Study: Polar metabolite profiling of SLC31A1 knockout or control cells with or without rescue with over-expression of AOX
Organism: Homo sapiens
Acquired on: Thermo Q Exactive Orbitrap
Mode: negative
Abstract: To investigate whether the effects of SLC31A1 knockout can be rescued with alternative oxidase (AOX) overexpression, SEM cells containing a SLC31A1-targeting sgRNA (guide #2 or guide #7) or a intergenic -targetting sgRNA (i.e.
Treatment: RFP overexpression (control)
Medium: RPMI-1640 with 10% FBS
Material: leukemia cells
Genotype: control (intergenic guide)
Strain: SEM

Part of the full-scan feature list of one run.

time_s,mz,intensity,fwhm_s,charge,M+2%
151,148.988,3.3e5,14,-,-
151,407.002,2.7e5,27,-,-
151,192.067,2.0e5,21,-,-
151,178.930,1.5e5,6,-,-
151,180.999,1.2e5,21,-,-
151,151.040,1.2e5,38,-,-
151,497.093,8.6e4,20,-,-
151,117.046,8.2e4,23,-,-
151,229.023,8.2e4,21,-,-
153,179.000,3.6e5,9,-,-
153,178.985,3.1e5,6,-,-
153,115.040,1.5e5,38,-,-
153,365.065,1.3e5,15,-,-
153,225.981,8.8e4,6,-,-
153,137.998,8.4e4,23,-,-
153,135.098,7.2e4,9,-,-
153,123.006,7.1e4,11,-,-
154,149.000,3.8e5,21,-,-
154,247.073,1.3e5,9,-,-
154,147.067,9.5e4,14,-,-
154,219.078,9.2e4,9,-,-
154,90.035,7.3e4,14,-,-
156,364.062,7.4e5,24,-,-
156,147.057,4.9e5,33,-,-
156,449.970,2.2e5,52,1,-
156,222.972,1.0e5,46,-,-
156,442.933,9.7e4,25,-,-
156,120.994,8.7e4,6,-,-
156,71.890,7.2e4,15,-,-
157,127.004,2.5e5,133,-,-
157,212.003,1.6e5,23,-,-
157,174.997,1.5e5,33,-,-
157,138.002,1.4e5,35,-,-
157,112.999,9.6e4,26,-,-
157,173.009,8.8e4,21,-,-
157,167.046,7.3e4,6,-,-
159,113.024,5.5e5,47,-,-
159,179.056,2.3e5,20,-,-
159,149.042,1.7e5,18,-,-
159,131.035,1.1e5,39,-,-
159,399.058,1.0e5,14,1,-
159,500.921,7.7e4,30,-,-
159,248.080,7.7e4,6,-,-
159,198.955,7.4e4,8,-,-
160,533.992,2.9e5,12,1,-
160,148.024,2.4e5,65,-,-
160,130.931,2.0e5,24,-,-
160,143.072,1.6e5,45,-,-
160,171.067,1.2e5,14,-,-
160,223.980,1.2e5,14,-,-
160,179.006,1.0e5,6,-,-
160,185.155,9.4e4,9,-,-
160,195.013,7.1e4,9,-,-
160,440.955,7.1e4,23,-,-
162,91.022,6.4e5,101,-,-
162,468.954,4.4e5,33,1,9
162,397.948,4.3e5,15,-,-
162,178.984,4.3e5,12,-,-
162,353.050,3.6e5,14,1,-
162,332.006,2.6e5,29,-,-
162,137.036,2.4e5,53,-,-
162,190.055,2.2e5,23,-,-
162,549.958,1.4e5,42,-,-
162,734.010,1.3e5,6,-,-
162,121.999,1.3e5,18,-,-
162,415.008,1.2e5,21,-,-
162,297.026,9.8e4,8,-,-
162,209.003,9.4e4,20,-,-
162,157.051,9.0e4,11,-,-
162,173.119,8.9e4,8,-,-
162,114.020,8.6e4,21,-,-
162,225.041,7.7e4,5,-,-
162,126.020,7.7e4,6,-,-
162,563.021,7.7e4,21,-,-
163,83.014,5.7e5,49,-,-
163,101.061,4.6e5,36,-,-
165,339.030,1.8e5,15,-,-
165,194.007,8.6e4,21,-,-
166,121.030,1.1e6,33,1,-
166,96.977,1.7e5,21,-,-
166,132.930,1.2e5,20,-,-
166,287.998,9.8e4,17,-,-
166,521.993,9.6e4,9,-,-
166,88.988,8.6e4,9,-,-
166,179.046,8.4e4,15,-,-
166,73.029,7.4e4,20,-,-
168,490.882,5.1e5,30,-,-
168,148.988,3.9e5,14,-,-
168,885.556,1.9e5,27,-,-
168,149.043,1.6e5,12,-,-
168,144.030,1.6e5,24,-,-
168,116.035,1.3e5,18,-,-
168,166.015,1.2e5,73,-,-
168,163.985,1.1e5,48,-,-
168,141.020,9.8e4,11,-,-
168,71.890,9.3e4,9,-,-
168,137.998,9.3e4,6,-,-
168,180.013,9.0e4,9,-,-
168,142.999,8.5e4,38,-,-
169,253.047,9.2e4,20,-,-
169,194.988,7.9e4,8,-,-
169,219.969,7.4e4,11,-,-
171,209.057,2.2e5,18,-,-
171,222.015,7.9e4,9,-,-
171,258.034,7.1e4,12,-,-
172,366.971,4.9e5,24,-,-
172,126.968,1.6e6,8,-,-
172,378.988,4.6e5,27,-,-
172,149.000,3.4e5,9,-,-
172,381.013,2.1e5,27,-,-
172,148.946,1.6e5,12,-,-
172,480.892,1.5e5,9,1,-
172,153.031,1.1e5,21,-,-
172,71.890,9.6e4,6,-,-
172,722.517,8.3e4,8,-,-
173,319.970,1.4e6,18,1,-
174,257.031,5.5e5,15,-,-
174,290.979,3.8e5,29,-,-
174,180.996,2.5e5,65,-,-
174,383.966,2.1e5,25,-,-
174,349.009,2.0e5,30,-,-
174,178.928,1.7e5,18,-,-
174,145.051,1.6e5,15,-,-
174,130.017,1.3e5,32,-,-
174,408.981,1.3e5,29,-,-
174,287.041,1.3e5,14,-,-
174,204.981,1.2e5,11,-,-
174,153.975,1.0e5,9,-,-
175,167.994,1.0e6,19,-,-
175,166.999,5.5e5,18,-,-
175,392.987,2.9e5,27,-,-
175,151.001,1.7e5,20,-,-
175,321.966,1.5e5,18,-,-
175,492.877,1.3e5,27,-,-
175,173.018,1.1e5,53,-,-
175,491.884,1.1e5,33,-,-
175,672.911,9.5e4,15,-,-
175,597.015,8.4e4,15,-,-
177,179.056,2.3e5,16,-,-
177,149.043,1.8e5,22,-,-
177,238.072,1.1e5,9,-,-
177,112.999,9.8e4,6,-,-
177,213.041,8.9e4,17,-,-
177,297.047,8.1e4,4,-,-
177,370.930,7.4e4,7,-,-
178,124.992,1.5e6,16,-,-
178,256.046,2.6e5,21,1,-
178,462.901,2.1e5,28,-,-
178,106.996,1.6e5,6,-,-
178,146.025,1.0e5,21,-,-
178,301.996,9.2e4,7,-,-
178,289.102,7.1e4,6,-,-
180,168.966,4.7e5,31,-,-
180,149.000,3.4e5,19,-,-
180,100.040,3.0e5,24,-,-
180,192.049,1.7e5,21,-,-
180,186.004,1.4e5,12,-,-
180,413.960,1.3e5,4,-,-
180,164.036,1.2e5,10,-,-
180,117.056,1.1e5,13,-,-
180,413.030,9.6e4,7,-,-
180,99.045,8.7e4,20,-,-
180,272.063,8.7e4,3,-,-
180,121.998,8.6e4,7,-,-
180,166.015,8.3e4,7,-,-
181,398.003,1.5e5,12,-,-
181,135.986,1.4e6,10,-,-
181,151.964,8.2e5,33,-,-
181,178.984,4.3e5,33,-,-
181,260.923,3.8e5,26,-,-
181,148.988,3.6e5,7,-,-
181,124.987,3.3e5,7,-,-
181,95.980,2.2e5,190,-,-
181,109.041,1.6e5,59,-,-
181,157.962,1.3e5,6,-,-
183,135.030,1.3e6,19,-,-
183,89.024,1.1e6,19,-,-
183,216.933,3.6e5,25,-,-
183,98.025,1.8e5,31,-,-
183,221.022,1.4e5,28,-,-
183,143.035,1.1e5,6,-,-
183,449.922,7.9e4,4,-,-
184,152.972,1.2e6,36,-,-
184,117.019,1.1e6,15,-,-
184,161.009,5.5e5,16,-,-
184,178.986,2.8e5,10,-,-
184,169.015,2.2e5,15,-,-
184,135.002,2.1e5,62,-,-
184,113.960,2.1e5,10,-,-
184,186.965,1.8e5,9,-,-
184,404.930,1.7e5,12,-,-
184,275.987,1.6e5,19,-,-
184,96.999,1.5e5,15,-,-
184,279.045,1.1e5,9,-,-
184,177.997,1.1e5,15,-,-
184,81.976,8.7e4,6,-,-
184,291.983,7.7e4,6,-,-
185,414.920,1.8e5,24,-,-
186,122.995,7.0e5,6,-,-
186,71.014,3.5e5,12,-,-
